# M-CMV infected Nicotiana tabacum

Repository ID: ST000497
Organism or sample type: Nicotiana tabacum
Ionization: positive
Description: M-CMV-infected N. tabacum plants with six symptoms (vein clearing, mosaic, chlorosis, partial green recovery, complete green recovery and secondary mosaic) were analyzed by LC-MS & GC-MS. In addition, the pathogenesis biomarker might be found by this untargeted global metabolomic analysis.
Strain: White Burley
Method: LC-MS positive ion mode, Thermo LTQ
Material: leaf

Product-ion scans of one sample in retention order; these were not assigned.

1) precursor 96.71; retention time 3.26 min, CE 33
m/e	54.89	96.97
Abund	1	100

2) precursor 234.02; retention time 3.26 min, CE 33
m/e	217.09
Abund	100

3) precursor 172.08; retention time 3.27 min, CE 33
m/e	154.16	154.94
Abund	8	100

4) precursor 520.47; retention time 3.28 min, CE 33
m/e	503.37	504.32
Abund	100	8

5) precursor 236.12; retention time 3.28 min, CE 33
m/e	159.04	218.65
Abund	100	9

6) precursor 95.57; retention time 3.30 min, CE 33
m/e	94.92	95.93
Abund	100	100

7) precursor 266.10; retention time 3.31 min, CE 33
m/e	221.19	224.31	231.11	247.06	248.35	249.03
Abund	3	9	100	4	10	80

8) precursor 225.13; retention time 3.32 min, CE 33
m/e	122.95	164.97	207.13
Abund	28	3	100

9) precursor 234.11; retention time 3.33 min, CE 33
m/e	217.07
Abund	100

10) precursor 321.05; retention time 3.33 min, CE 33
m/e	182.06	302.05	303.09
Abund	100	6	23

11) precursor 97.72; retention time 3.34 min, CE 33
m/e	54.94	68.79	97.93
Abund	2	2	100

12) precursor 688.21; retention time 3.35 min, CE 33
m/e	494.35	525.75	526.38	656.28
Abund	100	13	91	32

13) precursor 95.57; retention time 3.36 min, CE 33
m/e	94.87	95.80
Abund	79	100

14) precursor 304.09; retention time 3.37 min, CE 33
m/e	199.18	285.23	286.19	286.87
Abund	23	5	21	100

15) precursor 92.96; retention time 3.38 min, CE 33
m/e	56.91	60.94	74.38	74.99	79.12	90.91	92.85
Abund	1	2	1	3	1	1	100

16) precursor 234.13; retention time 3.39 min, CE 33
m/e	216.39	217.03
Abund	3	100

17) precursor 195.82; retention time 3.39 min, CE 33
m/e	162.94	163.86	177.12	178.08	181.69
Abund	14	100	8	4	6

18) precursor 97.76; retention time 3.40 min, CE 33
m/e	54.92	68.83	78.97	97.91
Abund	2	2	1	100

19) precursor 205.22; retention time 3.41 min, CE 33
m/e	148.96	169.16	170.11	185.97	187.05	187.96
Abund	4	9	31	44	100	7

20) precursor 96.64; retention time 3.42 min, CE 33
m/e	68.90	96.82
Abund	1	100

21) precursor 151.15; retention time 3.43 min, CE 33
m/e	123.02	124.06	151.11
Abund	100	34	31

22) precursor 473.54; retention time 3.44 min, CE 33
m/e	163.08	164.02	375.32
Abund	100	8	4

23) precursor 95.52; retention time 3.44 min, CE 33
m/e	67.02
Abund	100

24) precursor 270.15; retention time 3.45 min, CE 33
m/e	83.93	251.35	252.03
Abund	100	11	45

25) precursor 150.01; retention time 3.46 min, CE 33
m/e	122.02	123.00	150.06
Abund	14	100	4

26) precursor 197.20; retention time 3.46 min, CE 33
m/e	135.06	161.09	163.92	179.03
Abund	57	11	11	100

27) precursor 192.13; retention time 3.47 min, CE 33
m/e	174.95
Abund	100

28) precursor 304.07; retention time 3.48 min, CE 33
m/e	111.02	199.12	285.39	286.45	287.08
Abund	3	29	12	49	100

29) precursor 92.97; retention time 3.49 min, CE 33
m/e	60.68	75.00	91.18	92.94
Abund	7	1	2	100

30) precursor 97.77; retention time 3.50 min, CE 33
m/e	54.93	68.91	97.98
Abund	2	1	100

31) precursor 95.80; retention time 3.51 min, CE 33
m/e	94.94	95.85
Abund	88	100

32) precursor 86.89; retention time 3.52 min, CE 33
m/e	68.97	86.87
Abund	1	100

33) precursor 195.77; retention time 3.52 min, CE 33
m/e	163.09	163.89	177.06	178.05	179.10	181.94
Abund	27	100	6	6	4	4

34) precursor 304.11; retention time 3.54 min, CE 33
m/e	199.12	285.31	286.87
Abund	23	5	100

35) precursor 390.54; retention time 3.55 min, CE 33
m/e	313.26	314.32	315.30	325.20	326.25	327.33	343.36	344.40	345.44	371.33	372.38	373.40
Abund	100	45	7	35	33	10	13	12	3	70	60	20

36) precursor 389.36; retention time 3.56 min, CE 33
m/e	312.41	313.37	314.43	324.48	325.41	326.30	342.34	343.38	344.32	370.53	371.30	372.30
Abund	6	100	33	5	46	21	3	17	9	9	73	42

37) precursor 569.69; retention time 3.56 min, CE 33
m/e	177.07	243.20	260.04	261.20	373.28	444.49	445.57	495.24	503.80	519.51	520.41	523.21	531.88	552.16
Abund	16	16	100	13	72	42	12	14	12	62	47	18	15	62

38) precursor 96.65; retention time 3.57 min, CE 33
m/e	68.95	96.84
Abund	1	100

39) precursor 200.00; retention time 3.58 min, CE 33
m/e	182.01
Abund	100

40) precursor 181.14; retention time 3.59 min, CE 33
m/e	133.02	134.00	134.98	161.97
Abund	54	100	28	4

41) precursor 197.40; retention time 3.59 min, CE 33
m/e	100.04	163.00	164.10	165.20	166.07	179.04	180.53	181.20
Abund	4	8	13	5	5	5	44	100

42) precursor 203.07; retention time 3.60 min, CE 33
m/e	158.00	159.00	159.92	176.53	185.14
Abund	20	100	4	3	15

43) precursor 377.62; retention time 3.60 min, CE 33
m/e	226.27	227.23	314.24	329.49	330.41	332.31	333.36	334.35	341.24	344.34	345.26	358.39	359.40	360.44
Abund	13	22	10	11	12	18	32	15	17	23	22	54	100	39

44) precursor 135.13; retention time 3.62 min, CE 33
m/e	89.05	135.03
Abund	2	100

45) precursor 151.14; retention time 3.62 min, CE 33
m/e	122.20	122.97	124.10	151.06
Abund	21	100	16	41

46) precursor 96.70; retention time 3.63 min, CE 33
m/e	67.92	94.86	96.90
Abund	1	1	100

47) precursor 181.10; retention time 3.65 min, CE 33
m/e	132.93	134.03	135.01	162.05	163.02
Abund	59	100	24	4	5

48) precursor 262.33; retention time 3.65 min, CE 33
m/e	200.12	201.17	244.31
Abund	100	13	12

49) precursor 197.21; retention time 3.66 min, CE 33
m/e	135.03	150.17	151.10	161.04	163.07	163.99	164.95	166.07	168.09	169.14	178.13	179.17	180.11	181.40
Abund	5	3	5	4	43	100	30	4	9	3	17	54	58	5

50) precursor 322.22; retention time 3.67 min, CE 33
m/e	305.25
Abund	100

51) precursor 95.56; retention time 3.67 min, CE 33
m/e	94.93	96.01
Abund	100	95

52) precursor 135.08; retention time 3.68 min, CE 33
m/e	89.04	103.00	106.69	117.02	135.05
Abund	23	1	1	1	100

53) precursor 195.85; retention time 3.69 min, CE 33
m/e	134.00	149.07	162.99	163.94	168.07	177.24	178.04	179.10	181.80
Abund	3	3	22	100	3	8	26	3	3

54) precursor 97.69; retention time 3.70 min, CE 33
m/e	96.90	97.93
Abund	100	63

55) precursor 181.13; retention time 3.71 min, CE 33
m/e	132.32	133.15	133.99	135.04	161.99	163.09
Abund	7	82	100	30	4	10

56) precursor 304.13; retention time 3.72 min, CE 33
m/e	172.04	199.01	200.12	218.25	285.41	286.03	286.71
Abund	7	13	100	15	3	4	72

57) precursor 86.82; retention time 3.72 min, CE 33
m/e	85.84	86.89
Abund	75	100

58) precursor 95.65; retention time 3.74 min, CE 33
m/e	67.92	95.95
Abund	1	100

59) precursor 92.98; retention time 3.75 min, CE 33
m/e	60.86	74.06	74.80	92.98
Abund	2	1	2	100

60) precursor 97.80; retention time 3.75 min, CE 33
m/e	54.92	68.96	97.87
Abund	2	1	100

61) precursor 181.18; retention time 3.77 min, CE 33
m/e	133.01	133.96	135.06	136.03	161.92	163.03
Abund	55	100	30	3	4	7

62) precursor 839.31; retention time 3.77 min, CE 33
m/e	627.56	659.28	677.40	788.48	789.42	802.48	821.27
Abund	4	36	3	3	8	3	100

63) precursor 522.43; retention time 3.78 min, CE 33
m/e	192.04	193.10	227.21	313.40	324.11	328.33	329.28	330.26	331.32	458.45	503.60	504.44	505.48
Abund	13	6	5	4	4	11	100	19	6	4	23	36	22

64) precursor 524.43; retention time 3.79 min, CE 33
m/e	192.00	193.11	227.19	314.28	325.49	329.30	330.36	331.39	332.41	458.39	459.34	504.39	505.38	506.47
Abund	11	14	5	4	5	100	72	16	6	4	5	29	64	24

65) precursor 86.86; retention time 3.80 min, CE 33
m/e	85.97	86.91
Abund	71	100

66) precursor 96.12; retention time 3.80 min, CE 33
m/e	94.99	95.93
Abund	63	100

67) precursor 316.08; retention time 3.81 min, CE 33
m/e	269.06	271.15	281.13	283.12	284.25	297.17	298.35	299.02
Abund	3	7	4	4	3	6	20	100

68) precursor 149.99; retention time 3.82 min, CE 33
m/e	121.02	121.91	123.00	130.05	131.01	132.01	133.12	148.01	149.97
Abund	1	6	7	2	15	18	3	1	100

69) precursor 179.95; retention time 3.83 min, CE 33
m/e	132.00	133.00	134.07	151.18	161.10	163.09
Abund	9	23	10	3	4	100

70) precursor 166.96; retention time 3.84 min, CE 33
m/e	92.92	107.04	119.93	120.97	134.83	137.98	139.09	147.95	149.04	149.97	152.66	167.05
Abund	5	3	6	35	100	6	7	7	33	52	13	4

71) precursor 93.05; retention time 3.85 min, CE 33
m/e	60.96	92.95
Abund	4	100

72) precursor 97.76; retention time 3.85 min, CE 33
m/e	54.95	68.98	69.97	97.90
Abund	1	1	1	100

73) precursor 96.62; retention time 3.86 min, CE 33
m/e	95.90	96.97
Abund	100	84

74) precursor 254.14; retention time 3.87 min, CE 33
m/e	148.88	236.98
Abund	3	100

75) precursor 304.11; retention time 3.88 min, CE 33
m/e	166.12	191.09	199.12	285.14	285.95	286.80
Abund	79	8	20	5	5	100

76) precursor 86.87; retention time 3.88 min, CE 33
m/e	68.99	86.81
Abund	1	100

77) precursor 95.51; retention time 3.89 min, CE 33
m/e	67.02	67.98	95.82
Abund	1	1	100

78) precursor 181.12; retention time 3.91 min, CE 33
m/e	131.90	133.02	133.92	134.99	161.91	162.95
Abund	4	65	100	26	4	18

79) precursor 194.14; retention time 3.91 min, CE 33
m/e	165.23	166.04	167.10
Abund	4	100	17

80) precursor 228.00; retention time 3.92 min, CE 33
m/e	211.02
Abund	100

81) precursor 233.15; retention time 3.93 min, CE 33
m/e	121.01	152.13	187.13	191.12	196.06	197.11	198.07	199.21	201.03	205.00	214.01	214.98	216.06
Abund	4	3	4	4	5	12	25	4	10	6	28	100	30

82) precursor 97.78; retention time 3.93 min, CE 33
m/e	54.94	69.07	69.97	97.93
Abund	1	3	1	100

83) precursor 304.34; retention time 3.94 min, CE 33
m/e	173.09	199.09	217.38	248.27	262.32	285.17	286.05	286.86
Abund	9	19	6	6	3	9	5	100

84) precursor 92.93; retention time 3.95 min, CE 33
m/e	60.78	92.92
Abund	4	100

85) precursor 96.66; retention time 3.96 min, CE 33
m/e	55.01	68.92	96.96
Abund	1	1	100

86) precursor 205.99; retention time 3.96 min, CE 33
m/e	187.08	188.90
Abund	4	100

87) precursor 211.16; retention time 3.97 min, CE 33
m/e	124.48	148.90	150.08	151.08	164.98	175.16	177.96	179.10	182.25	192.16	193.05	194.08	195.76	211.31
Abund	4	100	4	7	7	13	33	13	5	24	64	16	4	5

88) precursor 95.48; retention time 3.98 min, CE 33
m/e	94.90	95.91
Abund	100	83

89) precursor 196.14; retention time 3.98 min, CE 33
m/e	149.20	150.10	162.97	163.90
Abund	6	100	15	25

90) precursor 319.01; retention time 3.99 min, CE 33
m/e	136.07	226.35	248.14	258.33	262.33	271.90	274.48	286.06	287.38	290.26	299.26	300.38	301.31	302.34
Abund	15	36	11	10	15	13	34	14	15	10	11	100	69	10

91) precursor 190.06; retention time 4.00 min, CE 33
m/e	155.03	172.90
Abund	6	100
